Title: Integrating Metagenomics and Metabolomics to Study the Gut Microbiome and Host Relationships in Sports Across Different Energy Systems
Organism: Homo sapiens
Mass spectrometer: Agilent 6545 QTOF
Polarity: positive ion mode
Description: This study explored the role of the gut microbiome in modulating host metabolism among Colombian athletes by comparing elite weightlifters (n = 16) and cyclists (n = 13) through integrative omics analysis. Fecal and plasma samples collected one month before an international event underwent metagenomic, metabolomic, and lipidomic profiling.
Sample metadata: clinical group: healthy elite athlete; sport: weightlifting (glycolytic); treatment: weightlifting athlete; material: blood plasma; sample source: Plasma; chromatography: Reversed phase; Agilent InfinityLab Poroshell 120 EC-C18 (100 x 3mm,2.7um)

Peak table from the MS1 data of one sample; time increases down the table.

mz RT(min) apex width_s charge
221.227 15.07 4.8e3 5 -
579.499 15.07 4.7e3 30 -
487.340 15.07 4.2e3 9 -
125.133 15.07 3.4e3 6 -
517.388 15.07 3.2e3 23 -
507.272 15.07 3.2e3 7 -
151.148 15.07 3.1e3 5 -
67.055 15.07 2.8e3 6 -
475.340 15.07 2.8e3 7 -
477.394 15.07 2.1e3 15 -
601.480 15.07 2.1e3 22 -
399.253 15.07 1.8e3 12 -
279.232 15.09 6.2e3 17 -
507.367 15.09 5.3e3 6 -
515.371 15.09 5.0e3 7 1
81.070 15.09 4.9e3 5 -
111.117 15.09 3.7e3 10 -
578.419 15.09 3.4e3 5 1
485.325 15.09 2.3e3 4 -
520.409 15.09 2.2e3 9 -
589.445 15.09 2.0e3 19 -
748.581 15.09 1.8e3 13 -
533.382 15.11 6.1e3 5 -
354.337 15.11 5.2e3 10 -
441.299 15.11 3.9e3 17 -
475.379 15.11 3.0e3 8 -
543.401 15.11 2.7e3 10 -
253.253 15.11 2.4e3 9 -
573.450 15.11 2.2e3 19 -
212.202 15.11 2.1e3 8 -
599.508 15.11 1.8e3 13 -
776.523 15.12 8.3e3 6 1
489.355 15.12 6.5e3 8 1
597.511 15.12 5.9e3 14 -
835.665 15.12 4.7e3 15 1
245.227 15.12 4.7e3 7 -
599.466 15.12 4.1e3 13 1
794.514 15.12 3.3e3 32 1
561.488 15.12 3.0e3 29 -
317.269 15.12 2.8e3 5 -
299.259 15.12 2.7e3 9 -
633.471 15.12 2.0e3 5 -
757.678 15.12 1.7e3 24 -
751.549 15.12 1.7e3 22 -
149.046 15.12 1.7e3 20 -
179.143 15.12 1.6e3 4 -
468.388 15.12 1.6e3 4 -
726.506 15.14 7.1e3 6 -
814.573 15.14 7.0e3 7 1
337.201 15.14 5.8e3 5 -
798.600 15.14 5.4e3 47 -
789.561 15.14 5.4e3 4 -
820.582 15.14 4.8e3 6 1
449.363 15.14 4.7e3 8 -
635.468 15.14 4.2e3 9 1
559.398 15.14 3.9e3 12 -
823.536 15.14 3.8e3 19 -
802.568 15.14 3.4e3 17 1
779.602 15.14 3.3e3 6 -
860.613 15.14 3.1e3 6 -
852.554 15.14 2.9e3 32 -
593.477 15.14 2.7e3 19 -
859.599 15.14 2.6e3 13 -
741.564 15.14 2.5e3 7 -
560.400 15.14 2.3e3 7 -
753.580 15.14 2.2e3 13 -
465.357 15.14 2.1e3 22 -
420.320 15.14 2.0e3 46 -
580.502 15.14 2.0e3 28 -
578.487 15.14 2.0e3 39 -
823.602 15.14 2.0e3 7 -
770.513 15.14 1.9e3 10 -
553.487 15.14 1.9e3 12 -
840.592 15.14 1.9e3 4 -
147.117 15.14 1.8e3 7 -
161.133 15.14 1.8e3 7 -
776.607 15.14 1.8e3 28 -
563.428 15.14 1.7e3 4 -
777.566 15.14 1.5e3 14 -
855.579 15.14 1.5e3 32 -
846.637 15.14 1.5e3 17 -
748.608 15.14 1.4e3 6 -
774.563 15.16 5.5e3 27 1
835.660 15.16 4.2e3 19 1
537.414 15.16 3.2e3 15 -
847.543 15.16 3.2e3 41 -
791.626 15.16 2.5e3 33 -
575.466 15.16 1.9e3 23 -
872.548 15.16 1.6e3 34 -
850.605 15.16 1.5e3 26 -
141.113 15.16 1.3e3 11 -
463.340 15.17 5.9e3 11 -
347.280 15.17 3.9e3 4 -
508.458 15.17 3.6e3 12 -
933.511 15.17 2.7e3 152 -
755.616 15.17 2.1e3 13 -
431.353 15.17 1.6e3 9 -
828.602 15.19 3.9e3 11 -
319.300 15.19 3.0e3 6 -
707.537 15.19 2.1e3 26 -
816.701 15.19 1.9e3 39 -
719.592 15.19 1.8e3 7 -
355.340 15.19 1.8e3 7 -
789.674 15.21 2.4e3 15 -
556.444 15.21 1.5e3 6 -
716.558 15.22 4.4e3 14 -
447.405 15.22 2.4e3 15 -
888.519 15.22 2.2e3 33 -
886.513 15.22 2.2e3 30 -
107.049 15.22 2.1e3 33 -
896.451 15.22 1.7e3 13 -
864.488 15.22 1.6e3 13 -
866.496 15.22 1.2e3 9 -
798.631 15.24 4.1e3 47 -
816.637 15.24 2.8e3 42 -
224.128 15.24 2.4e3 39 -
464.432 15.24 2.1e3 15 -
754.573 15.26 7.1e3 33 -
747.573 15.26 2.4e3 52 -
773.550 15.26 2.0e3 10 -
84.946 15.26 1.9e3 13 -
672.528 15.27 4.3e3 6 -
195.123 15.27 2.6e3 31 -
615.457 15.27 2.3e3 17 -
403.359 15.27 2.2e3 32 -
816.647 15.27 2.1e3 7 -
700.525 15.27 2.0e3 47 -
283.264 15.27 1.9e3 17 -
757.620 15.29 8.2e3 132 -
539.431 15.29 3.3e3 8 -
194.118 15.29 3.1e3 41 -
80.940 15.29 2.7e3 83 -
816.700 15.29 2.1e3 32 -
487.341 15.29 2.0e3 5 -
441.320 15.29 1.9e3 7 -
522.426 15.29 1.8e3 9 -
103.955 15.29 1.4e3 5 -
151.097 15.29 1.4e3 6 -
535.398 15.31 7.5e3 5 1
600.482 15.31 3.0e3 6 -
601.484 15.31 2.7e3 5 -
728.569 15.31 2.0e3 4 -
343.286 15.31 1.8e3 18 -
419.352 15.31 1.8e3 30 -
890.513 15.31 1.6e3 14 -
239.149 15.31 1.5e3 15 -
517.387 15.31 1.3e3 7 -
281.248 15.32 7.2e3 5 -
628.501 15.32 4.7e3 6 -
706.535 15.32 4.2e3 68 -
477.356 15.32 2.3e3 4 -
399.251 15.32 1.9e3 29 -
781.679 15.32 1.7e3 7 -
727.512 15.32 1.6e3 5 -
948.487 15.32 1.6e3 32 -
212.237 15.32 1.3e3 8 -
455.375 15.34 4.0e3 5 -
59.049 15.34 3.9e3 14 -
730.583 15.34 2.9e3 8 -
743.539 15.34 2.6e3 10 -
840.638 15.34 1.9e3 40 -
913.529 15.34 1.8e3 23 -
256.264 15.34 1.6e3 7 -
98.972 15.34 1.5e3 8 -
799.631 15.35 2.1e3 6 -
129.018 15.35 2.1e3 51 -
256.300 15.35 1.7e3 9 -
475.378 15.35 1.6e3 11 -
679.510 15.35 1.6e3 32 -
831.628 15.35 1.6e3 8 -
656.496 15.35 1.5e3 13 -
87.936 15.35 1.5e3 21 -
496.385 15.35 1.3e3 18 -
584.474 15.37 6.2e3 6 1
823.512 15.37 4.1e3 10 -
381.207 15.37 2.9e3 5 -
403.379 15.37 2.8e3 18 -
827.488 15.37 2.8e3 53 -
612.471 15.37 1.5e3 5 -
888.492 15.37 1.5e3 29 -
842.458 15.37 1.4e3 13 -
844.618 15.37 1.2e3 8 -
748.611 15.39 2.4e3 11 -
912.525 15.39 1.9e3 43 -
753.589 15.39 1.7e3 8 -
817.639 15.39 1.7e3 6 -
855.582 15.39 1.5e3 14 -
771.028 15.39 1.4e3 10 -
724.598 15.40 2.4e3 5 -
889.526 15.40 2.1e3 25 -
767.477 15.40 1.8e3 8 -
731.028 15.40 1.8e3 13 -
363.310 15.40 1.3e3 8 -
540.447 15.42 7.1e3 7 1
826.486 15.42 5.7e3 42 -
372.245 15.42 2.0e3 7 -
719.538 15.42 1.7e3 18 -
838.687 15.42 1.5e3 9 -
125.000 15.44 6.7e3 53 -
766.534 15.44 4.7e3 7 -
